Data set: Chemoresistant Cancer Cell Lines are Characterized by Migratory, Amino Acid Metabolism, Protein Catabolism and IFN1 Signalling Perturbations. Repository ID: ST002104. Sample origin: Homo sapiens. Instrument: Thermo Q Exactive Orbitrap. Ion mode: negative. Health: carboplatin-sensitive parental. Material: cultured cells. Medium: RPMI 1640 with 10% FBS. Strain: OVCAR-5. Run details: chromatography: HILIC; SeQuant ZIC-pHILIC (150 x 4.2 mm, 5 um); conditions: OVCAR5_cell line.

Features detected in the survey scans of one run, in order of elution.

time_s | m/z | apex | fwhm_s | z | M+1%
968 | 450.8384 | 2.2e6 | 9 | - | -
968 | 597.8079 | 2.0e6 | 26 | - | -
968 | 343.8768 | 2.0e6 | 20 | - | -
968 | 706.7288 | 2.0e6 | 11 | - | -
968 | 344.8758 | 1.9e6 | 8 | - | -
968 | 402.8325 | 1.7e6 | 8 | - | -
968 | 509.8350 | 1.6e6 | 14 | - | -
968 | 322.8661 | 1.6e6 | 10 | - | -
968 | 626.7890 | 1.5e6 | 14 | - | -
968 | 434.8215 | 1.5e6 | 9 | - | -
968 | 684.7473 | 1.4e6 | 7 | - | -
968 | 723.7337 | 1.4e6 | 10 | - | -
968 | 201.9496 | 1.3e6 | 11 | - | -
968 | 390.8592 | 1.2e6 | 9 | - | -
968 | 324.8653 | 1.1e6 | 5 | - | -
968 | 551.8257 | 1.0e6 | 11 | - | -
968 | 361.8799 | 1.0e6 | 5 | - | -
968 | 593.7686 | 1.0e6 | 9 | - | -
968 | 655.7690 | 1.0e6 | 6 | - | -
968 | 633.7888 | 9.9e5 | 10 | - | -
968 | 511.8072 | 8.4e5 | 7 | - | -
968 | 198.9174 | 7.4e5 | 10 | - | -
968 | 328.8584 | 5.9e5 | 6 | - | -
968 | 286.9156 | 5.6e5 | 14 | - | -
969 | 507.8113 | 2.8e6 | 8 | - | -
969 | 340.8768 | 2.7e6 | 9 | - | -
969 | 286.8892 | 2.6e6 | 18 | - | -
969 | 220.8997 | 2.6e6 | 9 | - | -
969 | 1024.6210 | 2.6e6 | 10 | - | -
969 | 573.8076 | 2.4e6 | 13 | - | -
969 | 412.8405 | 2.4e6 | 10 | - | -
969 | 425.8543 | 2.3e6 | 14 | - | -
969 | 578.7826 | 2.1e6 | 10 | - | -
969 | 424.8143 | 2.0e6 | 8 | - | -
969 | 337.8639 | 1.9e6 | 9 | - | -
969 | 238.9285 | 1.8e6 | 14 | - | -
969 | 306.8767 | 1.8e6 | 5 | - | -
969 | 308.8846 | 1.6e6 | 12 | - | -
969 | 380.8503 | 1.6e6 | 5 | - | -
969 | 246.8966 | 1.5e6 | 19 | - | -
969 | 401.8480 | 1.5e6 | 5 | - | -
969 | 560.7953 | 1.4e6 | 7 | - | -
969 | 512.8119 | 1.4e6 | 13 | - | -
969 | 381.8632 | 1.3e6 | 10 | - | -
969 | 443.8413 | 1.3e6 | 10 | - | -
969 | 536.7935 | 1.3e6 | 6 | - | -
969 | 666.7600 | 1.3e6 | 6 | - | -
969 | 736.7453 | 1.2e6 | 24 | - | -
969 | 688.7407 | 1.2e6 | 11 | - | -
969 | 525.8022 | 1.2e6 | 6 | - | -
969 | 800.7196 | 1.2e6 | 22 | - | -
969 | 820.7225 | 1.1e6 | 21 | - | -
969 | 688.7918 | 1.1e6 | 9 | - | -
969 | 348.8680 | 1.1e6 | 8 | - | -
969 | 593.8167 | 8.6e5 | 10 | - | -
969 | 636.7433 | 7.5e5 | 5 | - | -
969 | 428.8561 | 7.4e5 | 9 | - | -
969 | 571.7873 | 7.1e5 | 8 | - | -
969 | 772.7752 | 7.0e5 | 5 | - | -
969 | 266.9119 | 6.7e5 | 13 | - | -
969 | 282.8738 | 6.7e5 | 10 | - | -
969 | 179.9678 | 4.9e5 | 8 | - | -
969 | 565.2915 | 4.7e5 | 5 | - | -
969 | 288.8887 | 4.5e5 | 11 | - | -
969 | 98.9736 | 4.4e5 | 12 | - | -
970 | 478.8345 | 2.6e6 | 12 | - | -
970 | 531.8162 | 2.4e6 | 10 | - | -
970 | 381.8402 | 2.2e6 | 8 | - | -
970 | 508.7967 | 2.0e6 | 8 | - | -
970 | 606.7814 | 1.9e6 | 13 | - | -
970 | 480.8549 | 1.8e6 | 22 | - | -
970 | 359.8589 | 1.7e6 | 8 | - | -
970 | 639.8021 | 1.5e6 | 19 | - | -
970 | 615.7985 | 1.5e6 | 12 | - | -
970 | 650.7911 | 1.5e6 | 19 | - | -
970 | 423.8317 | 1.4e6 | 8 | - | -
970 | 690.7552 | 1.3e6 | 15 | - | -
970 | 677.7504 | 1.2e6 | 10 | - | -
970 | 681.7932 | 1.2e6 | 17 | - | -
970 | 343.8935 | 1.2e6 | 9 | - | -
970 | 358.8679 | 1.2e6 | 9 | - | -
970 | 456.8522 | 1.1e6 | 8 | - | -
970 | 299.8793 | 1.0e6 | 11 | - | -
970 | 496.8224 | 9.2e5 | 10 | - | -
970 | 578.3034 | 8.8e5 | 12 | - | -
970 | 540.8354 | 8.7e5 | 10 | - | -
970 | 498.8143 | 7.7e5 | 13 | - | -
970 | 743.7943 | 7.6e5 | 15 | - | -
970 | 614.7585 | 7.4e5 | 5 | - | -
970 | 206.9393 | 6.5e5 | 8 | - | -
970 | 834.6719 | 6.1e5 | 6 | - | -
970 | 516.8288 | 5.5e5 | 13 | - | -
971 | 502.8376 | 2.8e6 | 22 | - | -
971 | 498.8460 | 1.7e6 | 18 | - | -
971 | 467.8441 | 1.6e6 | 11 | - | -
971 | 562.8174 | 1.5e6 | 11 | - | -
971 | 553.7993 | 1.0e6 | 13 | - | -
971 | 657.7905 | 9.5e5 | 13 | - | -
971 | 752.7135 | 9.1e5 | 6 | - | -
971 | 710.7712 | 8.9e5 | 7 | - | -
971 | 604.8138 | 8.8e5 | 12 | - | -
971 | 646.7983 | 8.2e5 | 14 | - | -
971 | 798.7434 | 7.2e5 | 7 | - | -
971 | 511.8550 | 6.6e5 | 18 | - | -
971 | 92.0673 | 3.9e5 | 37 | - | -
971 | 333.0589 | 1.7e6 | 9 | - | -
971 | 595.7896 | 1.4e6 | 13 | - | -
971 | 637.7806 | 1.4e6 | 14 | - | -
971 | 226.9198 | 1.0e6 | 13 | - | -
971 | 225.9188 | 8.6e5 | 11 | - | -
971 | 734.7737 | 7.4e5 | 16 | - | -
971 | 787.7536 | 7.1e5 | 16 | - | -
971 | 703.7774 | 6.8e5 | 9 | - | -
971 | 226.9311 | 6.6e5 | 12 | - | -
971 | 549.8030 | 5.9e5 | 5 | - | -
972 | 661.7743 | 2.2e6 | 21 | - | -
972 | 816.7187 | 1.2e6 | 12 | - | -
972 | 668.7820 | 1.1e6 | 12 | - | -
972 | 723.7881 | 9.6e5 | 22 | - | -
972 | 741.7204 | 5.7e5 | 10 | - | -
972 | 418.9014 | 5.5e5 | 28 | - | -
972 | 516.7818 | 5.4e5 | 9 | - | -
972 | 116.9343 | 3.9e5 | 7 | - | -
973 | 377.3659 | 1.7e6 | 19 | - | -
973 | 671.7566 | 7.8e5 | 19 | - | -
973 | 483.3303 | 7.6e5 | 25 | - | -
973 | 556.3176 | 5.8e5 | 4 | - | -
973 | 323.8625 | 3.8e5 | 9 | - | -
974 | 747.7356 | 2.2e6 | 19 | - | -
974 | 604.7814 | 1.7e6 | 10 | - | -
974 | 628.8102 | 1.5e6 | 18 | - | -
974 | 575.8311 | 1.2e6 | 10 | - | -
974 | 566.8079 | 1.1e6 | 16 | - | -
974 | 397.3619 | 9.7e5 | 6 | - | -
974 | 659.8118 | 8.6e5 | 23 | - | -
974 | 535.8109 | 6.8e5 | 12 | - | -
974 | 754.7915 | 6.7e5 | 5 | - | -
974 | 264.9228 | 6.2e5 | 9 | - | -
974 | 701.8049 | 5.4e5 | 4 | - | -
975 | 617.8200 | 1.3e6 | 10 | - | -
975 | 672.7714 | 1.3e6 | 16 | - | -
975 | 565.7926 | 9.4e5 | 9 | - | -
975 | 228.8940 | 6.9e5 | 5 | - | -
975 | 631.2845 | 6.8e5 | 10 | - | -
975 | 270.9283 | 5.1e5 | 9 | - | -
976 | 315.4010 | 5.9e5 | 17 | - | -
976 | 100.9968 | 4.6e5 | 20 | - | -
976 | 188.9112 | 4.4e5 | 5 | - | -
976 | 305.7632 | 3.7e5 | 13 | - | -
977 | 694.7538 | 2.2e6 | 17 | - | -
977 | 853.7018 | 1.1e6 | 9 | - | -
978 | 1036.6513 | 1.5e6 | 19 | - | -
978 | 643.7952 | 1.3e6 | 17 | - | -
978 | 725.7539 | 1.3e6 | 9 | - | -
978 | 560.3153 | 7.1e5 | 12 | - | -
978 | 91.6371 | 6.6e5 | 15 | - | -
978 | 454.3507 | 5.8e5 | 5 | - | -
978 | 166.9959 | 4.0e5 | 6 | - | -
979 | 495.8404 | 1.7e6 | 15 | - | -
979 | 705.7964 | 9.0e5 | 26 | - | -
979 | 343.8947 | 6.7e5 | 5 | - | -
979 | 163.9937 | 4.3e5 | 17 | - | -
979 | 686.7747 | 4.1e5 | 12 | - | -
980 | 105.9356 | 2.4e6 | 233 | - | -
980 | 145.0139 | 1.9e6 | 13 | - | -
980 | 619.7927 | 1.2e6 | 21 | - | -
980 | 613.2966 | 1.1e6 | 14 | - | -
980 | 714.8145 | 8.6e5 | 15 | - | -
980 | 535.8584 | 8.5e5 | 13 | - | -
980 | 588.8377 | 6.7e5 | 24 | - | -
980 | 380.8898 | 5.3e5 | 10 | - | -
980 | 580.3152 | 5.0e5 | 14 | - | -
980 | 224.9271 | 5.0e5 | 5 | - | -
980 | 290.9318 | 4.7e5 | 31 | - | -
980 | 96.9879 | 1.8e6 | 37 | - | -
980 | 844.7243 | 1.2e6 | 17 | - | -
980 | 931.6882 | 9.0e5 | 22 | - | -
980 | 769.7683 | 8.7e5 | 16 | - | -
980 | 362.8903 | 4.9e5 | 16 | - | -
980 | 335.3978 | 3.9e5 | 7 | - | -
981 | 826.7280 | 1.0e6 | 16 | - | -
981 | 680.7672 | 9.1e5 | 10 | - | -
981 | 372.8747 | 8.8e5 | 9 | - | -
982 | 771.7409 | 1.5e6 | 17 | - | -
982 | 758.7755 | 9.7e5 | 10 | - | -
982 | 707.7693 | 8.1e5 | 25 | - | -
982 | 833.7396 | 6.7e5 | 12 | - | -
982 | 760.7511 | 5.7e5 | 18 | - | -
982 | 463.8704 | 5.6e5 | 20 | - | -
982 | 686.2789 | 4.5e5 | 5 | - | -
983 | 294.9372 | 6.5e5 | 28 | - | -
983 | 719.2623 | 6.4e5 | 9 | - | -
983 | 103.4124 | 3.0e5 | 12 | - | -
984 | 696.7762 | 1.2e6 | 16 | - | -
984 | 886.7240 | 1.1e6 | 23 | - | -
984 | 672.8240 | 9.8e5 | 26 | - | -
984 | 681.7913 | 7.7e5 | 7 | - | -
984 | 91.6385 | 7.3e5 | 18 | - | -
984 | 897.7061 | 7.1e5 | 19 | - | -
985 | 632.7955 | 2.5e6 | 24 | - | -
985 | 504.8589 | 2.2e6 | 21 | - | -
985 | 390.3778 | 7.1e5 | 24 | - | -
985 | 822.7502 | 6.4e5 | 14 | - | -
986 | 791.7420 | 1.2e6 | 21 | - | -
986 | 811.7603 | 6.4e5 | 14 | - | -
986 | 188.9526 | 5.5e5 | 24 | - | -
987 | 780.7560 | 7.6e5 | 8 | - | -
987 | 188.9565 | 7.5e5 | 23 | - | -
987 | 725.8064 | 6.2e5 | 18 | - | -
987 | 166.9636 | 6.1e5 | 10 | - | -
987 | 1116.6362 | 5.6e5 | 9 | - | -
987 | 188.9161 | 5.3e5 | 6 | - | -
987 | 442.8898 | 4.8e5 | 17 | - | -
987 | 162.9840 | 4.2e5 | 10 | - | -
987 | 421.3765 | 3.0e5 | 7 | - | -
988 | 107.9338 | 1.1e6 | 272 | - | -
988 | 575.8292 | 6.4e5 | 10 | - | -
988 | 855.7234 | 4.7e5 | 10 | - | -
989 | 123.9707 | 6.7e5 | 45 | - | -
989 | 432.8693 | 6.0e5 | 6 | - | -
989 | 485.3520 | 4.5e5 | 9 | - | -
989 | 269.9276 | 4.5e5 | 18 | - | -
989 | 730.7844 | 4.4e5 | 9 | - | -
989 | 144.9570 | 3.2e5 | 8 | - | -
990 | 507.8354 | 1.4e6 | 29 | - | -
990 | 758.7578 | 5.6e5 | 6 | - | -
990 | 228.9007 | 5.3e5 | 15 | - | -
990 | 591.8151 | 3.6e5 | 8 | - | -
990 | 756.8059 | 3.5e5 | 5 | - | -
990 | 122.9834 | 2.8e5 | 10 | - | -
990 | 124.9715 | 4.8e5 | 44 | - | -
990 | 206.8353 | 4.0e5 | 4 | - | -
990 | 224.9269 | 3.7e5 | 5 | - | -
991 | 419.3574 | 4.4e5 | 6 | - | -
991 | 335.3971 | 4.2e5 | 8 | - | -
991 | 241.9211 | 3.3e5 | 10 | - | -
992 | 379.3860 | 3.9e5 | 8 | - | -
992 | 358.9080 | 3.6e5 | 18 | - | -
993 | 383.8954 | 5.4e5 | 12 | - | -
993 | 300.9524 | 5.1e5 | 14 | - | -
993 | 462.9476 | 4.9e5 | 15 | - | -
993 | 436.8742 | 4.8e5 | 15 | - | -
993 | 380.8893 | 3.8e5 | 10 | - | -
993 | 686.2845 | 3.1e5 | 7 | - | -
994 | 420.9567 | 6.2e5 | 14 | - | -
994 | 162.9735 | 5.5e5 | 8 | - | -
994 | 650.7900 | 4.8e5 | 7 | - | -
994 | 431.9475 | 4.3e5 | 8 | - | -
994 | 472.8893 | 4.0e5 | 8 | - | -
995 | 154.9959 | 1.2e6 | 11 | - | -
995 | 194.9884 | 9.3e5 | 11 | - | -
995 | 666.2786 | 7.5e5 | 7 | - | -
995 | 260.0228 | 6.3e5 | 11 | - | -
995 | 473.9382 | 4.9e5 | 15 | - | -
995 | 514.3301 | 3.2e5 | 7 | - | -
996 | 260.9599 | 7.5e5 | 13 | - | -
996 | 630.9924 | 7.0e5 | 14 | - | -
996 | 409.9659 | 5.7e5 | 8 | - | -
996 | 367.9740 | 5.1e5 | 7 | - | -
996 | 639.8024 | 4.7e5 | 10 | - | -
996 | 566.0499 | 4.6e5 | 14 | - | -
996 | 498.8451 | 3.3e5 | 13 | - | -
996 | 580.3138 | 2.8e5 | 8 | - | -
997 | 330.9123 | 4.5e5 | 12 | - | -
997 | 178.8149 | 4.3e5 | 103 | - | -
997 | 140.9837 | 4.0e5 | 16 | - | -
998 | 334.9183 | 7.3e5 | 15 | - | -
998 | 378.9649 | 6.0e5 | 7 | - | -
999 | 587.0286 | 1.7e6 | 16 | 1 | 27
999 | 282.0198 | 1.4e6 | 14 | 2 | 33
999 | 337.3958 | 4.5e5 | 6 | - | -
999 | 671.0109 | 3.3e5 | 17 | - | -
999 | 447.8351 | 3.1e5 | 9 | - | -
1000 | 609.0105 | 1.0e6 | 14 | - | -
1000 | 683.8158 | 3.8e5 | 8 | - | -
1000 | 220.9009 | 3.4e5 | 18 | - | -
1000 | 162.9413 | 3.1e5 | 12 | - | -
1000 | 392.8550 | 3.1e5 | 6 | - | -
1000 | 188.9161 | 3.0e5 | 10 | - | -
1001 | 649.0028 | 4.5e5 | 10 | - | -
1001 | 133.0189 | 3.3e5 | 5 | - | -
1001 | 292.7498 | 2.5e5 | 9 | - | -
1002 | 565.0466 | 2.2e6 | 17 | - | -
1002 | 714.9735 | 4.7e5 | 13 | - | -
1003 | 228.9075 | 5.7e5 | 6 | - | -
1003 | 100.9971 | 3.5e5 | 17 | - | -
1003 | 163.9938 | 3.0e5 | 16 | - | -
1003 | 160.8489 | 3.0e5 | 20 | - | -
1003 | 406.8481 | 2.8e5 | 10 | - | -
1004 | 293.1755 | 3.5e5 | 27 | - | -
1005 | 115.0034 | 2.6e6 | 20 | - | -
1005 | 100.9781 | 3.2e5 | 7 | - | -
1005 | 228.9686 | 3.2e5 | 14 | - | -
1006 | 202.8996 | 3.4e5 | 14 | - | -
1008 | 118.8967 | 1.9e6 | 240 | - | -
1008 | 405.8430 | 3.4e5 | 6 | - | -
1009 | 305.7626 | 4.0e5 | 52 | - | -
1010 | 315.9633 | 2.8e5 | 9 | - | -
1010 | 221.0596 | 2.5e5 | 13 | - | -
1011 | 216.8299 | 1.7e6 | 118 | - | -
1011 | 271.9996 | 1.2e6 | 16 | - | -
1011 | 293.9814 | 5.4e5 | 19 | - | -
1011 | 402.9940 | 2.9e5 | 14 | - | -
1012 | 303.7647 | 6.4e5 | 65 | - | -
1013 | 212.7999 | 8.6e5 | 72 | - | -
1013 | 474.6279 | 4.7e5 | 73 | - | -
1013 | 176.8170 | 3.0e5 | 50 | - | -
1016 | 89.0242 | 2.1e6 | 6 | - | -
1016 | 216.7951 | 8.1e5 | 67 | - | -
1016 | 476.6259 | 3.0e5 | 38 | - | -
1017 | 403.6607 | 1.0e6 | 64 | - | -
1017 | 401.6629 | 8.7e5 | 63 | - | -
1017 | 405.6585 | 5.7e5 | 70 | - | -
1017 | 425.0798 | 4.6e5 | 11 | - | -
1017 | 399.6649 | 4.0e5 | 62 | - | -
1017 | 211.0334 | 3.1e5 | 13 | - | -
1017 | 389.6911 | 3.1e5 | 43 | - | -
1018 | 100.9823 | 3.1e5 | 10 | - | -
1019 | 189.0513 | 7.5e5 | 13 | - | -
1019 | 96.9878 | 6.0e5 | 4 | - | -
1019 | 259.0219 | 4.6e5 | 11 | - | -
1019 | 318.7237 | 3.5e5 | 73 | - | -
1020 | 472.6297 | 4.2e5 | 70 | - | -
1021 | 89.0242 | 2.1e6 | 11 | - | -
1021 | 387.6930 | 1.2e6 | 90 | - | -
1021 | 301.7668 | 5.4e5 | 25 | - | -
1021 | 96.9879 | 3.8e5 | 9 | - | -
1024 | 94.9804 | 2.6e6 | 83 | - | -
1024 | 549.9500 | 3.8e5 | 16 | - | -
1026 | 151.0378 | 2.6e5 | 12 | - | -
1027 | 325.0650 | 2.8e5 | 13 | - | -
1028 | 303.0828 | 1.3e6 | 12 | 1 | 13
1030 | 89.0242 | 2.4e6 | 8 | - | -
1030 | 527.9666 | 7.9e5 | 37 | - | -
1030 | 159.8865 | 2.7e5 | 26 | - | -
1031 | 297.7655 | 3.2e5 | 94 | - | -
1032 | 426.0214 | 3.7e5 | 39 | - | -
1032 | 285.0200 | 7.8e5 | 12 | - | -
1032 | 245.0274 | 7.2e5 | 11 | - | -
1033 | 251.9602 | 3.7e5 | 19 | - | -
1035 | 359.1187 | 2.1e6 | 11 | 1 | 18
1035 | 241.0302 | 1.3e6 | 13 | - | -
1035 | 161.0452 | 9.6e5 | 12 | - | -
1035 | 514.3264 | 8.6e5 | 25 | - | -
1035 | 299.0145 | 7.9e5 | 13 | - | -
1035 | 672.0570 | 5.5e5 | 15 | - | -
1035 | 655.1085 | 4.0e5 | 11 | - | -
1036 | 381.6991 | 1.4e6 | 174 | - | -
1036 | 513.3283 | 1.3e6 | 205 | - | -
1036 | 219.0481 | 8.0e5 | 12 | - | -
1036 | 740.4972 | 3.9e5 | 33 | 1 | 33
1036 | 677.0503 | 3.3e5 | 11 | - | -
1036 | 320.9962 | 3.2e5 | 13 | - | -
1036 | 695.0404 | 2.7e5 | 9 | 1 | 67
1037 | 385.6951 | 2.7e6 | 159 | - | -
1037 | 310.7327 | 2.7e6 | 88 | - | -
1037 | 227.7931 | 2.5e6 | 92 | - | -
1037 | 305.0683 | 2.3e6 | 13 | 2 | 22
1037 | 633.1253 | 1.0e6 | 13 | 1 | 23
1037 | 673.0577 | 7.8e5 | 13 | 1 | 68
1037 | 278.9517 | 5.1e5 | 13 | - | -
1037 | 154.0619 | 4.7e5 | 39 | - | -
1037 | 242.0515 | 4.2e5 | 9 | - | -
1037 | 215.0324 | 3.2e5 | 11 | - | -
1037 | 487.3052 | 3.1e5 | 14 | 1 | 36
1038 | 306.0764 | 7.2e5 | 59 | 1 | 20
1038 | 276.9540 | 5.8e5 | 13 | - | -
1038 | 300.7583 | 4.1e5 | 97 | - | -
1038 | 176.0713 | 2.8e5 | 14 | - | -
1039 | 89.0242 | 2.6e6 | 13 | - | -
1039 | 505.9873 | 2.4e6 | 46 | 1 | 15
1040 | 116.0715 | 5.3e5 | 295 | - | -
1041 | 94.9804 | 2.4e6 | 6 | - | -
1041 | 175.0356 | 2.9e5 | 9 | - | -
1044 | 332.6594 | 3.5e5 | 20 | - | -
1045 | 310.8771 | 4.4e5 | 14 | - | -
1046 | 244.9054 | 5.3e5 | 16 | - | -
1047 | 89.0245 | 2.4e6 | 4 | - | -
1047 | 330.6618 | 3.5e5 | 22 | - | -
1049 | 94.9804 | 2.5e6 | 14 | - | -
1049 | 96.9354 | 6.9e5 | 77 | - | -
1050 | 214.7976 | 1.3e6 | 69 | - | -
1050 | 238.7561 | 6.6e5 | 40 | - | -
1050 | 184.9852 | 4.6e5 | 23 | - | -
1050 | 289.0675 | 2.7e5 | 11 | - | -
1051 | 240.8894 | 3.6e5 | 14 | - | -
1052 | 326.8512 | 3.4e5 | 15 | - | -
1054 | 260.8797 | 6.2e5 | 22 | - | -
1055 | 204.9129 | 2.0e6 | 22 | - | -
1055 | 241.0116 | 6.3e5 | 13 | - | -
1055 | 174.9179 | 4.4e5 | 24 | - | -
1055 | 304.8691 | 3.3e5 | 13 | - | -
1058 | 342.8247 | 4.6e5 | 21 | - | -
1058 | 256.8630 | 3.5e5 | 19 | - | -
1059 | 96.9694 | 2.9e6 | 8 | - | -
1059 | 95.9855 | 2.7e6 | 9 | - | -
1059 | 275.0883 | 3.0e5 | 13 | - | -
1061 | 182.9310 | 2.2e6 | 44 | - | -
1061 | 200.9416 | 1.2e6 | 43 | - | -
1062 | 302.1465 | 3.2e5 | 13 | - | -
